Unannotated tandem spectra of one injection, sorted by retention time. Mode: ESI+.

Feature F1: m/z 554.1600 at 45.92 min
big peaks [over 40%]	237.0074	237.9898	239.0033	505.1225
mid-size peaks [10 to 40%]	509.3903	536.5121	537.2369
small peaks [up to 10%]	240.1315	241.2273	491.4451	496.3729	508.5474	522.0589	535.6997

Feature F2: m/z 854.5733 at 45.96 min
big peaks [over 40%]	222.0149	669.5250	753.5024	767.5045	836.6243
mid-size peaks [10 to 40%]	184.0568	610.5891	633.4185	655.7036	837.5771
small peaks [up to 10%]	306.0309	592.5787	769.5735	796.5032

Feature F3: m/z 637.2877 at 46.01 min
big peaks [over 40%]	449.1020	581.2288
mid-size peaks [10 to 40%]	369.1288	393.0857	450.1065
small peaks [up to 10%]	311.0724	313.0468	336.9782	525.1130	618.4832	619.5611

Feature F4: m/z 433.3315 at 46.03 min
big peaks [over 40%]	98.9844	149.0234
mid-size peaks [10 to 40%]	208.9530	210.9502
small peaks [up to 10%]	98.9498	109.1016	117.8829	238.9998	320.9206	332.3995	345.0175	369.9673	391.0654

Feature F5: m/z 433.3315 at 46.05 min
big peaks [over 40%]	127.0328	141.0655	275.0295	289.0674	320.8689
mid-size peaks [10 to 40%]	85.1126	99.0427	148.9772	293.1319	307.1326	322.8655	415.2851
small peaks [up to 10%]	318.8406	416.2076

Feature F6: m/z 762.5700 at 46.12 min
big peaks [over 40%]	577.5818	621.5410	727.1334
mid-size peaks [10 to 40%]	184.0326	579.1019	704.5481	744.5887
small peaks [up to 10%]	355.1777	371.1035	430.9893	489.0833	505.1429	711.1598	745.4628

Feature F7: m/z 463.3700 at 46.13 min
big peaks [over 40%]	141.0596	142.1211	290.1398	291.1176	304.2507	305.1592	351.1390	445.3794	446.2033
mid-size peaks [10 to 40%]	99.1166	155.0952	156.0955	289.0980	309.2625

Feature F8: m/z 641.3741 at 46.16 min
big peaks [over 40%]	195.0349
mid-size peaks [10 to 40%]	578.4495	583.5319	595.3411	596.4623	599.1285	623.5815
small peaks [up to 10%]	353.3033	543.4560	559.6995	560.4922	580.8965	581.5479	624.7374

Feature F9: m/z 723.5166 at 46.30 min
big peaks [over 40%]	184.0733	540.4744
mid-size peaks [10 to 40%]	185.0769	186.0779	664.4688
small peaks [up to 10%]	100.1109	161.2090	237.2550	286.8066	287.0481	427.4441	468.8553	551.4792	610.4442

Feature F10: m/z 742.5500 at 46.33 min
big peaks [over 40%]	183.9883	601.5826	697.4650
mid-size peaks [10 to 40%]	649.6084	683.4854	724.6320
small peaks [up to 10%]	294.1432	325.0203	551.5066	641.3328	679.5720	696.4552	698.5206	707.5828

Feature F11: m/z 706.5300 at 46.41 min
big peaks [over 40%]	184.0021
mid-size peaks [10 to 40%]	185.0179	186.0437
small peaks [up to 10%]	688.5138

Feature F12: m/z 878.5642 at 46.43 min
big peaks [over 40%]	184.0061	634.5167
mid-size peaks [10 to 40%]	633.5210	833.5066
small peaks [up to 10%]	350.2632	351.2430	385.2225	386.2482	550.2982	566.3281	567.3094	568.4009	820.6348	860.7148

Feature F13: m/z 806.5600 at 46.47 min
big peaks [over 40%]	184.0241
mid-size peaks [10 to 40%]	184.9737	589.5730
small peaks [up to 10%]	185.9934	222.0016	422.3064	431.2471	505.2503	621.6338	665.7191	704.6321	705.5841	743.2283	788.6039

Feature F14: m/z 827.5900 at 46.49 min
big peaks [over 40%]	583.5385
mid-size peaks [10 to 40%]	324.2590	361.2498	542.2971	767.5685	768.4857	782.5093
small peaks [up to 10%]	269.2190	441.2090	496.3786	584.4645	643.4893	809.5959	827.5934

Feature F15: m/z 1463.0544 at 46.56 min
big peaks [over 40%]	733.5906	894.5963	895.2113	912.5093	1206.5316
mid-size peaks [10 to 40%]	626.1172	729.4602	732.7095	734.7058	756.5647	759.7116	896.2336	1404.1687	1418.9683

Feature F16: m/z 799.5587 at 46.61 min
big peaks [over 40%]	184.0733
mid-size peaks [10 to 40%]	185.0769	193.0372
small peaks [up to 10%]	95.0608	95.0858	125.0003	219.1752	363.1821	461.2650	462.2659	551.4964	552.5099	559.2913	760.4483

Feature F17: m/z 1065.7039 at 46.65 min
big peaks [over 40%]	520.6528	521.4729	522.5326	846.6860	1047.8235
mid-size peaks [10 to 40%]	678.4929	752.1434	765.2290	844.6458	848.7260	859.6410	984.7317	1042.3463	1048.8081

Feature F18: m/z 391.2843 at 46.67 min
big peaks [over 40%]	148.9931	279.1430
mid-size peaks [10 to 40%]	71.0830	113.0980	167.0036	260.9975
small peaks [up to 10%]	275.2629	280.0094	289.2143	328.2649	331.3232	346.2335	373.4089	374.3387

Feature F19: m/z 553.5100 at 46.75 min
big peaks [over 40%]	239.2153	240.2222
mid-size peaks [10 to 40%]	123.0544	137.1046	221.2168	241.1826
small peaks [up to 10%]	124.0780	125.1462	138.1062	151.0948	152.1009	165.1273	166.1168	222.2147

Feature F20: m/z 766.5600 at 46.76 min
big peaks [over 40%]	184.0340	198.9375	625.5779	748.6381
mid-size peaks [10 to 40%]	511.2895	549.5282	594.4879	613.4594	643.5419	685.5682	703.7463	707.6246	721.5433	749.6599

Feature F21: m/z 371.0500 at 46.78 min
big peaks [over 40%]	328.9819	355.0790
mid-size peaks [10 to 40%]	128.9897	147.0684	195.0037	241.2039	259.1285	295.0184	353.0915
small peaks [up to 10%]	266.9958	269.0238	310.9789	326.2520	352.2222

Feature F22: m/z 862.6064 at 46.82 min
big peaks [over 40%]	677.6210	804.6101	844.7599
mid-size peaks [10 to 40%]	520.6479	564.4880	583.5527	649.6654	775.6243	802.5981	845.7097
small peaks [up to 10%]	280.0962	550.4141	739.6993	803.5594

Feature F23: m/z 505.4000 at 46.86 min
big peaks [over 40%]	281.0014	283.0684	460.2748	487.3608	489.1926
mid-size peaks [10 to 40%]	282.0813	417.0784	442.2999	459.3041	469.4282	477.4021	488.2940
small peaks [up to 10%]	244.0814	496.7573

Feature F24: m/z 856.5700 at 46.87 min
big peaks [over 40%]	183.9437
mid-size peaks [10 to 40%]	184.9299	671.5684
small peaks [up to 10%]	185.9321	527.3973	552.4205	569.4310	570.4813	584.5447	639.5498	769.4800	798.6423	838.6791	839.5491

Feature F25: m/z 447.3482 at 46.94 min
big peaks [over 40%]	141.0559	289.0686
mid-size peaks [10 to 40%]	85.0970	99.0752	307.1219
small peaks [up to 10%]	148.9516	289.6907	429.3980	431.1693

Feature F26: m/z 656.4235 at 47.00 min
big peaks [over 40%]	499.2400	555.3026
mid-size peaks [10 to 40%]	611.3647
small peaks [up to 10%]	443.1768

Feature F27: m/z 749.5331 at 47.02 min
big peaks [over 40%]	183.9842	577.5906	578.5375	731.6387
mid-size peaks [10 to 40%]	185.1000	576.8131	690.5398	691.5720	704.5928
small peaks [up to 10%]	364.3121	365.2921	497.4132	623.5146	686.5536

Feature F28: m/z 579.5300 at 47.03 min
big peaks [over 40%]	240.2285	265.2688	266.2585	267.2310
mid-size peaks [10 to 40%]	123.0953	239.2144	241.2498	247.2669	248.2629	321.2909	322.2975	323.3246	504.5790	505.5385

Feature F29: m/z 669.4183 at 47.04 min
big peaks [over 40%]	432.1004	474.1684	564.2415	606.6348	611.3408	624.4828	651.5609
mid-size peaks [10 to 40%]	430.9662	503.5393	504.2263	563.6031	613.2715	623.6284	650.6680

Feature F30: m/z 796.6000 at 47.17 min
big peaks [over 40%]	579.5747
mid-size peaks [10 to 40%]	577.6429	578.6450	625.5914
small peaks [up to 10%]	339.3036	552.6124	580.1755	624.6737	626.3862	751.6700

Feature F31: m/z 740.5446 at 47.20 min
big peaks [over 40%]	695.4479
mid-size peaks [10 to 40%]	571.5604	599.5978	604.5646	639.3462	647.5067	722.5448
small peaks [up to 10%]	154.9997	403.2795	421.3704	478.3867	649.5704	677.4773	723.5975

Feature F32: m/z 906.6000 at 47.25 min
big peaks [over 40%]	355.1600	429.1624	848.6993	888.7030	889.7800
mid-size peaks [10 to 40%]	281.0329	340.9871	430.1739	573.5070	591.5588	601.6814	607.5754	651.7344	843.8512

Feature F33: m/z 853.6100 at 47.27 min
big peaks [over 40%]	609.5342
mid-size peaks [10 to 40%]	350.3398	542.3477	808.6798
small peaks [up to 10%]	324.3600	361.3113	387.3290	441.2969	496.3316	522.3656	568.3939	610.5067	790.4052	807.9188

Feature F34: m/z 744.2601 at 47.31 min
big peaks [over 40%]	429.0728	445.0970	667.0419
mid-size peaks [10 to 40%]	183.9989	355.0188	371.0620	681.2467
small peaks [up to 10%]	280.9898	296.9822	341.0739	519.2556	651.1462	684.5828	726.4869

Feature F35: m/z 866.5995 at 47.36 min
big peaks [over 40%]	258.1172	609.5544	652.6985	681.6400	765.6276	803.1882
mid-size peaks [10 to 40%]	565.3323	577.6463	593.6747	600.4728	622.5857	803.8448	821.5907	848.9255

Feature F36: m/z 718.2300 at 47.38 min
big peaks [over 40%]	184.0732
mid-size peaks [10 to 40%]	355.0688	356.0689	357.0689
small peaks [up to 10%]	113.9079	135.1286	145.0885	174.8063	185.0772	344.3218	376.3849	406.7801	513.4755

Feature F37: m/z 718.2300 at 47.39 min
big peaks [over 40%]	431.0798	669.1018	683.2943
mid-size peaks [10 to 40%]	373.1532	429.1195	430.0563	445.1134	446.1328	447.0977	653.2020
small peaks [up to 10%]	355.0496	357.1081	371.1165	667.6208

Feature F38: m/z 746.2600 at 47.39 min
big peaks [over 40%]	575.5791
mid-size peaks [10 to 40%]	184.0254	429.1125	430.1219	431.0993	447.2110	669.2980	683.1901
small peaks [up to 10%]	357.1311	371.1350	373.1891	445.1058	446.0927	728.6501

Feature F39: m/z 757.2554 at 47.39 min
big peaks [over 40%]	184.0732
mid-size peaks [10 to 40%]	185.0765	186.0770
small peaks [up to 10%]	146.9824	158.8889	189.8283	202.7577	239.9668	279.2101	283.9507	627.5052

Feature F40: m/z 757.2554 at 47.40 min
big peaks [over 40%]	183.9727
mid-size peaks [10 to 40%]	184.9501	186.0444	697.6188	698.5939	738.9467	739.7794
small peaks [up to 10%]	283.0961	337.2451	455.4028	574.4532	616.7289	693.6580	712.6215

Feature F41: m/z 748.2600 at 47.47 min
big peaks [over 40%]	184.0212	431.0594	432.1364	433.0718	576.5706	577.6282	671.2566	685.2098
mid-size peaks [10 to 40%]	372.8943	374.1382	429.1887	447.1528	448.0926	449.1532

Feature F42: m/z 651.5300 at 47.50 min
big peaks [over 40%]	341.3118
mid-size peaks [10 to 40%]	158.8942	169.0197	199.1310	267.1858	367.2893	595.3789
small peaks [up to 10%]	157.1252	197.0473	201.0656	211.0559	239.1344	293.2424	633.5555

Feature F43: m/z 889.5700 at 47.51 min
big peaks [over 40%]	629.5742
mid-size peaks [10 to 40%]	627.6184	628.5745	871.5645
small peaks [up to 10%]	269.2178	341.3368	342.3069	343.3461	344.3228	345.2268	704.6127	813.5862	830.9479	831.6769

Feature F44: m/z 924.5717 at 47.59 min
big peaks [over 40%]	906.4237
mid-size peaks [10 to 40%]	567.2288	605.2565	609.6926	622.6135	652.7099	653.6553	664.6995	751.4720	849.7051	861.8875	864.8895	878.8698	907.0609

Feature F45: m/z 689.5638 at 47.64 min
big peaks [over 40%]	184.0025
mid-size peaks [10 to 40%]	548.5057	671.5855
small peaks [up to 10%]	547.4739	689.5643

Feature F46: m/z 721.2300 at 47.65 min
big peaks [over 40%]	184.0733
mid-size peaks [10 to 40%]	185.0771
small peaks [up to 10%]	112.9363	124.9981	186.0775	312.0428	431.3719	503.3655	577.4978	588.0122	620.4802	648.3922	687.5308	717.2252

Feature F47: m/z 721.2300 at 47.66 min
big peaks [over 40%]	184.0580	721.2391
mid-size peaks [10 to 40%]	185.0791	432.2072	672.1522	686.1427	702.6990	703.6255
small peaks [up to 10%]	186.1086	431.2799	433.0779	434.2111	448.2085	671.4421

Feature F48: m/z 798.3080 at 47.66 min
big peaks [over 40%]	100.1122	184.0732
mid-size peaks [10 to 40%]	195.0029
small peaks [up to 10%]	121.1016	124.9993	185.0762	198.9691	298.1291	347.2717	514.0917	577.4886	581.5231	625.5131	728.9290

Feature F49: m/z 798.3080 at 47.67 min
big peaks [over 40%]	579.6012	580.5798
mid-size peaks [10 to 40%]	578.5787	581.6172	603.5336	613.5685	625.6384	626.6871	627.6154
small peaks [up to 10%]	184.0218	577.6300	752.7354	779.7891	780.5758

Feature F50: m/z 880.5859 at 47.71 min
big peaks [over 40%]	184.0004	822.6527
mid-size peaks [10 to 40%]	636.7023	862.7981
small peaks [up to 10%]	568.4210	569.4362	570.4669	577.5837	627.6667	635.7581	695.6467	817.7124	834.7184	835.6089

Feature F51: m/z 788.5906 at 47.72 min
big peaks [over 40%]	603.5605
mid-size peaks [10 to 40%]	183.9834	647.5011	730.5504
small peaks [up to 10%]	185.0204	237.0784	399.2067	575.5226	604.5052	616.5986	725.6903	728.6024	732.5553	770.6438

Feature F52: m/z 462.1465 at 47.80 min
big peaks [over 40%]	342.0184	360.0284
mid-size peaks [10 to 40%]	149.0450	341.0156	359.0297	430.0905
small peaks [up to 10%]	99.0572	128.1125	213.7951	225.9455	305.8000	404.7538

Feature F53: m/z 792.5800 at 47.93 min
big peaks [over 40%]	183.9563	575.5539	607.6198
mid-size peaks [10 to 40%]	605.6635	606.6556	651.6372	669.5364	729.5594	734.5907	774.5653
small peaks [up to 10%]	198.9626	620.6490	711.6508	775.6648

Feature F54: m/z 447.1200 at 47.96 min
big peaks [over 40%]	343.0156	361.0260
mid-size peaks [10 to 40%]	149.0229	149.0448	151.0412	341.0191	342.0143	359.0278	360.0299
small peaks [up to 10%]	167.0557	225.0430	227.0408	326.9831	431.0855

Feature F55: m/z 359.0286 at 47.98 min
big peaks [over 40%]	296.3206	299.1526	314.3244	341.2339
mid-size peaks [10 to 40%]	180.8992	193.7940	241.2506	268.2295	301.3175	313.2313	317.2630	323.2409	324.1790	342.2329

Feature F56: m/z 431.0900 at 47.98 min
big peaks [over 40%]	343.0159	361.0264
mid-size peaks [10 to 40%]	149.0450	151.0417	341.0182	342.0185	359.0288	360.0294	431.0871
small peaks [up to 10%]	98.9844	150.0438	167.0555	225.0431	326.9845

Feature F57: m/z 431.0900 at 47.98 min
big peaks [over 40%]	343.0064
mid-size peaks [10 to 40%]	341.0494	342.0365
small peaks [up to 10%]	320.9244	360.9995

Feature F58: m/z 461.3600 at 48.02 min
big peaks [over 40%]	445.1725
mid-size peaks [10 to 40%]	141.1507	155.1870	289.2499	303.1005	307.2756
small peaks [up to 10%]	113.1236	149.0518	303.8960	321.2765

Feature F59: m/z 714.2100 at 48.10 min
big peaks [over 40%]	355.0082	371.0475
mid-size peaks [10 to 40%]	655.5378
small peaks [up to 10%]	184.0683	267.0375	373.0469	507.0653	549.2036	573.4412	579.0786	651.3041	654.5607	669.3630	696.5371

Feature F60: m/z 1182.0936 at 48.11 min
big peaks [over 40%]	601.0383	701.0714	1165.0117
mid-size peaks [10 to 40%]	573.0776	673.1240
small peaks [up to 10%]	618.9227	701.7753	955.9198	1121.8042	1122.8481	1162.6085	1163.7935	1165.9969	1182.0872

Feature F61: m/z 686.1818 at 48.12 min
big peaks [over 40%]	225.0429	281.0510	285.0095	299.0615	355.0692
mid-size peaks [10 to 40%]	149.0450	184.0731	221.0838	223.0633	266.9989	287.0054	341.0193	359.0287	361.0261

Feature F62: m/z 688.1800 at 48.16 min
big peaks [over 40%]	357.0454	371.0818	372.0981	373.0733
mid-size peaks [10 to 40%]	355.0621	356.0591	547.4846
small peaks [up to 10%]	267.0317	268.9977	374.0578	375.0568	431.0972	670.4534	671.2761

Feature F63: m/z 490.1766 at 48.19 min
big peaks [over 40%]	445.3218	472.4022
mid-size peaks [10 to 40%]	391.2888	401.1113	401.9442	409.2954	427.2865	444.6532	471.4760	473.4089
small peaks [up to 10%]	139.1108	181.2054	446.3909	455.3234

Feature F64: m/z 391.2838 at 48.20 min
big peaks [over 40%]	148.9871	279.1457
mid-size peaks [10 to 40%]	71.0987	113.0868	166.9880	261.1310
small peaks [up to 10%]	233.0946	247.1722	251.1851	289.1756	333.1503	355.3876	373.3879	374.2611

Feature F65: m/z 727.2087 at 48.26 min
big peaks [over 40%]	184.0733
mid-size peaks [10 to 40%]	146.9819	155.0103	237.2205	339.2533	341.0035	398.3278
small peaks [up to 10%]	190.7791	211.0360	227.0263	255.2328	272.9306	346.8700	357.9884

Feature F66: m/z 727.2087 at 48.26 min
big peaks [over 40%]	184.0693	398.3662	667.5035	668.4640	682.4647
mid-size peaks [10 to 40%]	255.2292	339.3149	340.3416	399.4204	543.6058	586.6335	669.6615	681.7350	709.8176

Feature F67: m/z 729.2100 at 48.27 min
big peaks [over 40%]	183.9697
mid-size peaks [10 to 40%]	184.9332
small peaks [up to 10%]	339.2886	463.4948	468.5592	563.1088	564.2545	631.5383	654.4691	669.4580	670.4688	683.5743	710.5952	711.6775

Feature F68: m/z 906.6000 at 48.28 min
big peaks [over 40%]	355.1383	429.0699	848.6456	888.6517
mid-size peaks [10 to 40%]	281.0293	287.0234	341.0570	430.0472	601.6652	721.5457	816.6182	843.8494	846.6488	889.6365

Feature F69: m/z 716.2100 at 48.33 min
big peaks [over 40%]	184.0928	355.1305	356.1482	357.1345	371.0410	372.1464	373.0681
mid-size peaks [10 to 40%]	297.0443	429.0986	445.1901	547.6655	667.1383	681.1893	697.5702

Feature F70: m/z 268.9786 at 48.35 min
big peaks [over 40%]	268.9789
small peaks [up to 10%]	95.0861	109.1014	119.0852	121.1009	135.1179	171.1163	185.1328	215.1802	233.1914	247.9767	251.2009	252.9644	253.9533

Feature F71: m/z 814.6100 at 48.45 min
big peaks [over 40%]	629.5846
mid-size peaks [10 to 40%]	628.5713	755.5176
small peaks [up to 10%]	183.9600	627.5671	630.2321	631.3753	642.6506	672.5483	673.5262	716.6481	754.7151	756.5704	796.5779

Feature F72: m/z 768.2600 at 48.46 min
big peaks [over 40%]	183.9962	551.5547	709.5717
mid-size peaks [10 to 40%]	627.5551	669.5240	750.5992
small peaks [up to 10%]	585.5300	598.5314	599.6127	626.6300	643.8216	644.5329	708.5997	749.5952

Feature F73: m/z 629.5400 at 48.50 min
big peaks [over 40%]	341.3047	342.2759	343.2653
small peaks [up to 10%]	203.1831	204.0872	269.1610	270.1641	271.1859	344.1740	345.2004	396.3528	397.3743	611.5334	629.5429

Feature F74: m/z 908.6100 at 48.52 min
big peaks [over 40%]	603.5909
mid-size peaks [10 to 40%]	649.6309	651.6713	890.7231
small peaks [up to 10%]	258.0814	282.9816	355.1593	429.0926	593.6251	604.4866	635.6913	807.6570	863.6609	891.7769

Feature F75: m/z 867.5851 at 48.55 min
big peaks [over 40%]	604.5685	682.5946	804.2422	849.6675
mid-size peaks [10 to 40%]	594.4734	607.6489	623.6787	652.6853	788.1565	793.9298	803.3265	807.6012	808.6484	809.5345

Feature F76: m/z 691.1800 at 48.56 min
big peaks [over 40%]	184.0730
mid-size peaks [10 to 40%]	185.0770
small peaks [up to 10%]	132.9948	167.0607	179.8815	225.0600	283.0455	301.0573	349.1082	356.0693	357.0692	358.0679	359.0649	621.4005

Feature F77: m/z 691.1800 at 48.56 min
big peaks [over 40%]	183.9878	357.0298	358.0364	372.0964	373.1601	374.0763	375.0826	376.1639
mid-size peaks [10 to 40%]	356.0665	359.0937	360.1008	371.1147	672.7455	673.5659

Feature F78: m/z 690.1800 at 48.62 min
big peaks [over 40%]	357.0643	373.1201	375.0833
mid-size peaks [10 to 40%]	184.0457	355.0708	356.1297	358.0479	359.0871	371.0872	372.1157	374.1200	673.2491
small peaks [up to 10%]	549.6024	672.4564

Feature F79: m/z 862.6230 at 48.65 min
big peaks [over 40%]	520.5834	844.6837
mid-size peaks [10 to 40%]	538.5632	677.6019
small peaks [up to 10%]	184.1126	521.8967	682.6537	700.7474	775.6622	802.5999	804.7351	846.0100

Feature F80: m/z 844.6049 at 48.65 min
big peaks [over 40%]	264.2687
mid-size peaks [10 to 40%]	184.0733	252.2686	282.2794	341.3051	627.5342
small peaks [up to 10%]	95.0857	198.9745	203.1792	256.2636	490.4972	502.4979	504.5135	520.5087

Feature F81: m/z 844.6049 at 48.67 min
big peaks [over 40%]	627.5425
mid-size peaks [10 to 40%]	264.2065	502.4944	520.5295
small peaks [up to 10%]	341.2903	490.5068	504.5352	628.5569	659.5872	682.6669	799.6581	826.5988

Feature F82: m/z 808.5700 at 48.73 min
big peaks [over 40%]	183.9595
mid-size peaks [10 to 40%]	184.9625	623.5126
small peaks [up to 10%]	185.9889	527.4203	667.4844	790.6073

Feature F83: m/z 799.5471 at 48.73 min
big peaks [over 40%]	184.0731	195.0026
mid-size peaks [10 to 40%]	196.0064	197.0069	222.0134	341.3042	343.2632	605.5411
small peaks [up to 10%]	109.1014	185.0774	269.2248	287.2352	305.2476	627.5255

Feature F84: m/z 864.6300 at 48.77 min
big peaks [over 40%]	679.5968	846.6620
mid-size peaks [10 to 40%]	184.0975	521.6781	522.5270	563.1566	801.2893	806.7136
small peaks [up to 10%]	520.5782	540.6690	603.5892	779.6407	804.6392	847.5504

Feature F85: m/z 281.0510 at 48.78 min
big peaks [over 40%]	221.0807	263.1527
mid-size peaks [10 to 40%]	245.2151
small peaks [up to 10%]	113.1239	123.0681	137.1328	207.1081	219.2801	223.1155	235.1752	239.2408	249.2923	253.1935	264.2401

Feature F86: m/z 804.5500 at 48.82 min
big peaks [over 40%]	183.9669	744.5140
mid-size peaks [10 to 40%]	745.4935	786.5841
small peaks [up to 10%]	184.7776	444.4076	503.1134	619.5828	620.4917	621.5221	663.5978	741.0695	743.4601	785.6105

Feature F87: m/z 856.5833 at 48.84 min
big peaks [over 40%]	183.9884
mid-size peaks [10 to 40%]	671.5271	769.5892
small peaks [up to 10%]	185.0578	526.4253	544.4959	551.3972	570.3901	628.5916	673.3892	796.6013	797.5665	798.6649	838.6780

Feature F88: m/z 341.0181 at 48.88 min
big peaks [over 40%]	267.1948	285.2437	323.2170	325.0492
mid-size peaks [10 to 40%]	95.0790	97.0519	109.0445	123.0960	137.0867	249.2994	281.2242	299.2302	322.3143	326.1269

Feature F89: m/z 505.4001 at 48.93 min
big peaks [over 40%]	460.3716	487.5578	489.2360
mid-size peaks [10 to 40%]	281.1644	283.0369	343.1817	373.1205	417.1993	431.2228	442.4525	447.2563	463.1553	486.4938	488.5307

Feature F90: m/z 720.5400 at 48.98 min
big peaks [over 40%]	183.9839	336.1932
mid-size peaks [10 to 40%]	185.0206	385.2625	702.5476
small peaks [up to 10%]	185.9953	238.1943	336.9503	579.5983	596.5299	675.6799

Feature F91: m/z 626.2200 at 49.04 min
big peaks [over 40%]	371.0398	445.0870
mid-size peaks [10 to 40%]	355.0403
small peaks [up to 10%]	221.0601	223.0097	339.3507	340.2261	429.0958	445.6883	503.3057	519.1115	607.5743	608.5381

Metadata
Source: Mus musculus
Acquired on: LTQ Orbitrap Velos
Method: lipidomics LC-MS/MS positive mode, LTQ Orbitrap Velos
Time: 7 days
Material: lung
Title: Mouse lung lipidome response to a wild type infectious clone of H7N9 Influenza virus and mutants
